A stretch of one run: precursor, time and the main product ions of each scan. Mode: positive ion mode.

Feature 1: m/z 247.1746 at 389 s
vs [above 60% of base peak] at m/z 124.088.
m [5-25%] at m/z 125.089, 165.121, 189.111, 217.886.
w [below 5%] at m/z 95.086, 124.058, 204.112, 206.123, 206.143, 207.147, 230.141.

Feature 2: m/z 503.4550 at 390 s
vs [above 60% of base peak] at m/z 503.462.
m [5-25%] at m/z 107.968, 172.122, 261.150, 317.029, 334.857, 372.082, 377.205, 397.244, 425.929, 440.991, 456.787, 501.355, 501.421.

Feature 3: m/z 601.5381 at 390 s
vs [above 60% of base peak] at m/z 193.013, 386.992, 557.501, 599.453, 599.551.
s [25-60%] at m/z 180.998, 237.238, 299.255, 317.207, 333.175, 337.180, 465.392, 598.463, 598.587.

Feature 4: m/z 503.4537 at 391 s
vs [above 60% of base peak] at m/z 503.453.
m [5-25%] at m/z 140.905, 317.091, 501.380.
w [below 5%] at m/z 246.248, 285.812, 300.805, 336.998, 383.167, 485.394, 500.511, 501.343.

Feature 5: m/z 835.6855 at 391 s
vs [above 60% of base peak] at m/z 184.075.
s [25-60%] at m/z 185.077, 721.484, 780.555, 781.552, 832.582, 835.673.
m [5-25%] at m/z 146.984, 355.206, 575.491, 597.483, 625.529, 831.608, 833.594.

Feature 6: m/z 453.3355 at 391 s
vs [above 60% of base peak] at m/z 187.038, 453.339.
m [5-25%] at m/z 90.977, 117.956, 163.004, 169.108, 184.077, 198.197, 230.169, 267.096, 320.818, 410.990, 428.877, 443.829.

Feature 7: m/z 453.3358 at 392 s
vs [above 60% of base peak] at m/z 187.038, 453.335.
m [5-25%] at m/z 205.051, 341.025, 451.229.
w [below 5%] at m/z 82.946, 163.016, 164.925, 188.045, 226.950, 305.080, 385.964, 410.026, 445.818.

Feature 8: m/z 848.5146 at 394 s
vs [above 60% of base peak] at m/z 780.555.
s [25-60%] at m/z 597.485, 781.544.
m [5-25%] at m/z 297.052, 575.501, 626.656, 721.460, 722.478, 723.478, 782.546, 788.476, 844.581, 846.523, 848.523.

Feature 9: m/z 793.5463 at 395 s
vs [above 60% of base peak] at m/z 184.076.
m [5-25%] at m/z 721.479, 780.548.
w [below 5%] at m/z 146.986, 789.603, 790.631.

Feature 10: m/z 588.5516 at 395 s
vs [above 60% of base peak] at m/z 588.549.
m [5-25%] at m/z 254.820, 297.159, 363.186, 367.339, 373.880, 379.992, 396.869, 461.350, 492.067, 544.920, 551.344, 585.551, 586.537.

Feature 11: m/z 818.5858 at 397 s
vs [above 60% of base peak] at m/z 184.074.
m [5-25%] at m/z 146.983, 156.116, 327.292, 631.501, 648.973, 756.497, 759.497, 804.358, 814.573, 814.750, 815.567, 816.599, 818.592.

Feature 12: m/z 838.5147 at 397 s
vs [above 60% of base peak] at m/z 184.076, 780.550.
s [25-60%] at m/z 721.475, 781.553, 834.675, 835.599, 835.684, 836.589, 838.510.
m [5-25%] at m/z 184.046, 597.486, 783.604, 834.598, 836.681.

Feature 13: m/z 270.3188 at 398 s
vs [above 60% of base peak] at m/z 270.320.
m [5-25%] at m/z 82.944, 186.224, 195.103, 203.052, 254.247.

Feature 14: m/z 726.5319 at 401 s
vs [above 60% of base peak] at m/z 685.434.
s [25-60%] at m/z 686.441, 687.441.
m [5-25%] at m/z 120.093, 147.120, 164.019, 184.076, 267.160, 306.285, 339.287, 369.353, 394.894, 587.532, 681.477.

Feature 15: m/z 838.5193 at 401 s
vs [above 60% of base peak] at m/z 780.554.
s [25-60%] at m/z 184.075, 597.482, 721.479, 781.560, 782.559, 834.665, 835.669.
m [5-25%] at m/z 146.982, 722.475, 834.580, 834.615, 835.583, 836.601.

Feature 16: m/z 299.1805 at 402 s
vs [above 60% of base peak] at m/z 299.185.
m [5-25%] at m/z 80.948, 97.101, 119.959, 175.038, 240.020, 281.145, 282.286.

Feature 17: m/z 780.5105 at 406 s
vs [above 60% of base peak] at m/z 184.075.
m [5-25%] at m/z 146.982, 575.508, 597.484, 598.490, 721.479.
w [below 5%] at m/z 185.077, 576.500, 722.480.

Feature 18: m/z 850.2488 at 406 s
vs [above 60% of base peak] at m/z 355.072, 780.555.
s [25-60%] at m/z 371.106, 429.093, 445.124, 781.553, 848.537.
m [5-25%] at m/z 281.048, 341.026, 372.105, 374.102, 446.123, 597.488, 721.488.

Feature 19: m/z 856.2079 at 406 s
vs [above 60% of base peak] at m/z 856.209.
m [5-25%] at m/z 267.006, 301.070, 355.075, 356.075, 357.064, 373.099, 374.105, 429.097, 445.122, 478.321, 536.258, 673.511, 798.516.

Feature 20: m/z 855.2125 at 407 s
vs [above 60% of base peak] at m/z 855.206.
s [25-60%] at m/z 355.068, 356.073, 371.105, 372.104.
m [5-25%] at m/z 223.063, 282.053, 357.063, 373.107, 431.088, 445.121, 447.108, 447.131, 783.559.

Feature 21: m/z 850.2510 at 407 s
vs [above 60% of base peak] at m/z 355.075, 445.120, 721.476, 780.551.
s [25-60%] at m/z 223.064, 225.051, 356.074, 371.102, 372.109, 429.091, 597.481, 781.555.
m [5-25%] at m/z 282.051, 848.533.

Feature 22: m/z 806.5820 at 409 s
vs [above 60% of base peak] at m/z 184.075, 747.495.
s [25-60%] at m/z 146.982, 623.503, 748.490, 804.540.
m [5-25%] at m/z 86.096, 185.082, 306.826, 601.525, 602.539, 624.504, 625.519, 745.485.

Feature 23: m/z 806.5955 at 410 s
vs [above 60% of base peak] at m/z 184.075.
s [25-60%] at m/z 146.985, 623.501, 747.502, 748.500, 804.561.
m [5-25%] at m/z 86.097, 175.034, 465.238, 601.522, 602.524, 621.483, 624.506, 749.515.

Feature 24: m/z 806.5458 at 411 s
vs [above 60% of base peak] at m/z 184.076.
s [25-60%] at m/z 146.983, 623.505, 624.512, 747.501.
m [5-25%] at m/z 466.244, 601.507, 603.527, 745.499, 748.503, 749.493, 780.547, 804.548, 804.602.

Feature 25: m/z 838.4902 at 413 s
vs [above 60% of base peak] at m/z 184.075, 780.553.
s [25-60%] at m/z 834.601.
m [5-25%] at m/z 191.067, 485.366, 505.744, 597.490, 721.481, 722.495, 780.301, 781.568, 834.646, 835.597, 836.610.

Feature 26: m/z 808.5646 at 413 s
vs [above 60% of base peak] at m/z 806.567.
s [25-60%] at m/z 184.076, 623.501.
m [5-25%] at m/z 146.982, 601.525, 624.507, 747.491, 748.491.
w [below 5%] at m/z 805.558.

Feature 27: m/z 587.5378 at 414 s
vs [above 60% of base peak] at m/z 585.546.
s [25-60%] at m/z 216.922, 218.005, 238.073, 255.133, 567.008, 585.477.
m [5-25%] at m/z 176.033, 236.931, 268.915, 352.882, 363.237, 557.172, 584.401.

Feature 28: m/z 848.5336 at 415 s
vs [above 60% of base peak] at m/z 780.548.
s [25-60%] at m/z 721.473, 781.552, 848.542.
m [5-25%] at m/z 184.078, 216.924, 512.948, 559.260, 597.470, 598.491, 632.854, 722.479, 782.571, 788.587.

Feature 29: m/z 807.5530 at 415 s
vs [above 60% of base peak] at m/z 184.074.
s [25-60%] at m/z 146.982, 623.500, 624.506, 747.491, 748.492.
m [5-25%] at m/z 185.077, 601.516, 621.491, 625.506, 749.491, 804.559, 805.544.
w [below 5%] at m/z 86.032.

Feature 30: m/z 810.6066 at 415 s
vs [above 60% of base peak] at m/z 184.075, 807.571.
s [25-60%] at m/z 623.498, 748.505, 806.568, 808.583, 810.602.
m [5-25%] at m/z 146.985, 624.508, 625.506, 747.503, 748.391, 749.500, 807.472.

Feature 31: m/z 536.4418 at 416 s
vs [above 60% of base peak] at m/z 444.378, 536.440.
m [5-25%] at m/z 82.944, 119.087, 121.103, 123.116, 145.101, 159.118, 171.117, 175.148, 177.164, 185.135, 197.136, 445.379.

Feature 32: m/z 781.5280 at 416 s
vs [above 60% of base peak] at m/z 184.075.
m [5-25%] at m/z 146.982, 185.078, 575.504, 597.482, 598.480, 721.472, 722.479.

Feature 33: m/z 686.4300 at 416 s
vs [above 60% of base peak] at m/z 686.438.
m [5-25%] at m/z 115.074, 317.193, 333.807, 335.837, 360.229, 369.353, 370.371, 454.976, 470.714, 575.359, 622.074, 679.636, 683.426.

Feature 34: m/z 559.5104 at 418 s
vs [above 60% of base peak] at m/z 559.517.
m [5-25%] at m/z 123.042, 158.954, 187.040, 226.959, 322.794, 334.090, 393.198, 393.845, 411.211, 495.374, 556.269, 557.277, 557.450.

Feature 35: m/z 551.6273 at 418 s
vs [above 60% of base peak] at m/z 551.634.
m [5-25%] at m/z 121.079, 193.089, 284.273, 286.854, 298.347, 342.782, 444.779, 460.063, 485.382, 489.370, 491.403, 504.019, 548.497.

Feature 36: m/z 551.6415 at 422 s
vs [above 60% of base peak] at m/z 551.637.
s [25-60%] at m/z 298.348.
m [5-25%] at m/z 90.975, 119.013, 185.131, 191.143, 226.954, 236.947, 253.263, 332.160, 398.293, 445.186, 494.329, 549.391.

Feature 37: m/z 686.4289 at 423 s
vs [above 60% of base peak] at m/z 686.438.
m [5-25%] at m/z 99.041, 206.898, 266.856, 283.270, 319.219, 321.143, 338.770, 358.866, 362.877, 381.047, 437.183, 455.066, 640.940.

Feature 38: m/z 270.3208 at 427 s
vs [above 60% of base peak] at m/z 270.320.
m [5-25%] at m/z 80.950, 85.999, 156.102, 186.224, 190.005, 254.251.

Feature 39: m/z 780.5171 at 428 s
vs [above 60% of base peak] at m/z 184.075.
s [25-60%] at m/z 597.486.
m [5-25%] at m/z 146.983, 598.493, 721.475, 722.488, 723.488.
w [below 5%] at m/z 426.371, 575.501, 576.518.

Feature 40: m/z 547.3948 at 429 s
vs [above 60% of base peak] at m/z 82.947, 96.923, 106.964, 172.119, 197.931, 296.344, 298.343, 323.154, 430.321, 545.367.
s [25-60%] at m/z 137.134, 281.985, 305.147, 325.236.

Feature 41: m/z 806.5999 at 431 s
vs [above 60% of base peak] at m/z 146.982, 184.076, 623.499, 747.493.
s [25-60%] at m/z 86.098, 624.491, 804.554.
m [5-25%] at m/z 136.122, 185.078, 559.467, 601.500, 602.528, 748.492, 749.503.

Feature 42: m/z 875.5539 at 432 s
vs [above 60% of base peak] at m/z 806.568.
s [25-60%] at m/z 807.564.
m [5-25%] at m/z 147.987, 326.885, 425.334, 487.889, 495.221, 538.802, 623.502, 690.534, 747.504, 750.521, 805.542, 808.566.

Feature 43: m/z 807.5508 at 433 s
vs [above 60% of base peak] at m/z 184.074, 623.505.
s [25-60%] at m/z 146.982, 601.521, 747.493, 804.557.
m [5-25%] at m/z 86.095, 163.019, 465.240, 602.517, 624.503, 745.468, 748.485, 749.505.

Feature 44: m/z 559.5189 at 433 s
vs [above 60% of base peak] at m/z 559.516.
m [5-25%] at m/z 133.984, 226.961, 280.708, 317.881, 393.932, 423.164, 431.301, 441.206, 493.205, 506.247, 557.373, 557.456, 557.502.

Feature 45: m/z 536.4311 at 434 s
vs [above 60% of base peak] at m/z 444.377, 536.438.
s [25-60%] at m/z 445.380.
m [5-25%] at m/z 119.087, 177.166, 197.132, 201.162, 203.182, 209.131, 243.212, 267.209, 281.228, 338.295, 429.349.

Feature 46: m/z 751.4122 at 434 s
vs [above 60% of base peak] at m/z 709.377.
s [25-60%] at m/z 710.382, 711.378.
m [5-25%] at m/z 119.956, 184.079, 307.298, 318.038, 347.183, 437.830, 512.378, 613.562, 653.313, 694.349, 712.371.

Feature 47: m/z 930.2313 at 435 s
vs [above 60% of base peak] at m/z 184.075, 355.072, 373.094.
s [25-60%] at m/z 305.986, 429.089, 430.118, 651.232, 663.444, 780.558, 806.583, 807.576, 808.556, 864.551, 925.840.

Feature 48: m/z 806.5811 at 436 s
vs [above 60% of base peak] at m/z 146.983, 184.074, 623.503, 624.496, 747.494.
s [25-60%] at m/z 748.500, 804.554.
m [5-25%] at m/z 86.098, 268.973, 601.514, 623.431, 625.508, 745.480, 749.496.

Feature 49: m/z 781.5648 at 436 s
vs [above 60% of base peak] at m/z 184.075.
s [25-60%] at m/z 781.555.
m [5-25%] at m/z 146.983, 597.489, 721.482, 722.484.
w [below 5%] at m/z 598.494.

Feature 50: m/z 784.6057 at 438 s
vs [above 60% of base peak] at m/z 184.076.
m [5-25%] at m/z 597.492, 721.480, 722.484, 780.549, 781.553, 782.563.
w [below 5%] at m/z 146.982, 185.078, 575.508, 576.508, 598.493.

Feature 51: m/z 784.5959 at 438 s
vs [above 60% of base peak] at m/z 184.075.
s [25-60%] at m/z 784.586.
m [5-25%] at m/z 185.077, 597.488, 722.480, 780.547, 781.556, 782.567.
w [below 5%] at m/z 146.982, 575.502, 598.489, 721.483.

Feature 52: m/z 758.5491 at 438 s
vs [above 60% of base peak] at m/z 184.075.
m [5-25%] at m/z 185.079.

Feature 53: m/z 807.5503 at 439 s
vs [above 60% of base peak] at m/z 184.075.
s [25-60%] at m/z 146.983, 623.498, 624.509, 747.487, 748.491.
m [5-25%] at m/z 226.948, 601.518, 602.542, 625.493, 627.535, 745.493, 749.524, 804.584.

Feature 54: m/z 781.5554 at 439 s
vs [above 60% of base peak] at m/z 184.075.
s [25-60%] at m/z 781.555.
m [5-25%] at m/z 146.983, 597.488, 721.484, 722.476.
w [below 5%] at m/z 185.079, 575.504, 598.494.

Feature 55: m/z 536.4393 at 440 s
vs [above 60% of base peak] at m/z 536.445.
s [25-60%] at m/z 119.084, 282.284, 444.382.
m [5-25%] at m/z 133.104, 147.119, 159.119, 161.134, 171.117, 175.151, 189.163, 243.213, 267.209, 445.381.

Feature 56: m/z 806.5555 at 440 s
vs [above 60% of base peak] at m/z 806.566.
s [25-60%] at m/z 146.982, 184.075, 623.502.
m [5-25%] at m/z 601.519, 624.501, 625.503, 747.500, 748.500.
w [below 5%] at m/z 166.062, 226.956, 439.225, 602.517, 624.425.

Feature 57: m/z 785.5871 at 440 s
vs [above 60% of base peak] at m/z 184.075.
m [5-25%] at m/z 185.078, 782.568, 785.591.
w [below 5%] at m/z 86.096, 146.983, 781.557.

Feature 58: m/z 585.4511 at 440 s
vs [above 60% of base peak] at m/z 585.447.
m [5-25%] at m/z 80.948, 130.157, 176.158, 177.165, 178.170, 194.939, 204.958, 216.928, 282.251, 282.274, 287.916, 407.757, 525.162.

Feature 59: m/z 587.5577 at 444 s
vs [above 60% of base peak] at m/z 585.465.
s [25-60%] at m/z 187.150, 191.026, 284.820, 344.779, 420.873.
m [5-25%] at m/z 184.983, 226.950, 364.383, 402.825, 416.243, 487.373, 494.854, 501.800.

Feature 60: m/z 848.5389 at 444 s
vs [above 60% of base peak] at m/z 780.549.
s [25-60%] at m/z 597.490, 721.470, 781.559, 848.539.
m [5-25%] at m/z 101.060, 123.116, 125.134, 140.068, 146.985, 575.499, 576.493, 722.477, 781.465.

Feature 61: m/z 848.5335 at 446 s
vs [above 60% of base peak] at m/z 597.485, 780.551.
s [25-60%] at m/z 146.982, 781.553, 848.533.
m [5-25%] at m/z 184.078, 200.948, 226.952, 575.505, 576.512, 721.460, 722.475, 723.491, 782.562.

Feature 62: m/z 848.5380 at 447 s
vs [above 60% of base peak] at m/z 780.549.
s [25-60%] at m/z 146.984, 184.078, 597.488, 721.477, 781.559, 848.537.
m [5-25%] at m/z 86.097, 216.923, 575.497, 598.485, 722.472, 782.568, 845.597.

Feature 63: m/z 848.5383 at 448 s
vs [above 60% of base peak] at m/z 780.549, 781.551.
s [25-60%] at m/z 146.983, 597.488, 721.475, 848.537.
m [5-25%] at m/z 86.096, 226.942, 575.505, 576.505, 598.490, 599.494, 722.472, 782.558.

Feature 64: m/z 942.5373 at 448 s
vs [above 60% of base peak] at m/z 806.563.
s [25-60%] at m/z 747.497, 807.568.
m [5-25%] at m/z 86.093, 146.982, 216.926, 226.953, 601.513, 623.501, 624.506, 748.504, 808.574, 809.568, 874.540.

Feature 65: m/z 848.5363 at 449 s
vs [above 60% of base peak] at m/z 780.549, 848.537.
s [25-60%] at m/z 146.981, 597.482, 721.464, 781.552.
m [5-25%] at m/z 86.097, 184.070, 226.954, 524.322, 575.500, 598.489, 722.485, 782.555.

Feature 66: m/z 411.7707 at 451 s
vs [above 60% of base peak] at m/z 345.208.
s [25-60%] at m/z 86.097, 319.199, 337.212.
m [5-25%] at m/z 125.001, 181.027, 199.014, 313.214, 322.220, 339.219, 346.217, 352.806, 355.220, 357.236.

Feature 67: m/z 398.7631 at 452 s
vs [above 60% of base peak] at m/z 337.209.
s [25-60%] at m/z 319.195, 398.766.
m [5-25%] at m/z 95.088, 162.948, 190.892, 266.164, 321.198, 331.221, 338.204, 351.857, 355.218, 356.220, 378.279.

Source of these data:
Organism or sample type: Homo sapiens
Mass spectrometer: maXis
Preparation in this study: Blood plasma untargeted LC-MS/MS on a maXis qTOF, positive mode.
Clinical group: after antibiotics
Time: 060 min after dosing
Method: LC-MS/MS positive mode maXis
Treatment: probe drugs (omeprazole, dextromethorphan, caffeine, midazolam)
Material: blood plasma
Title: INN - Drug Metabolism Blood
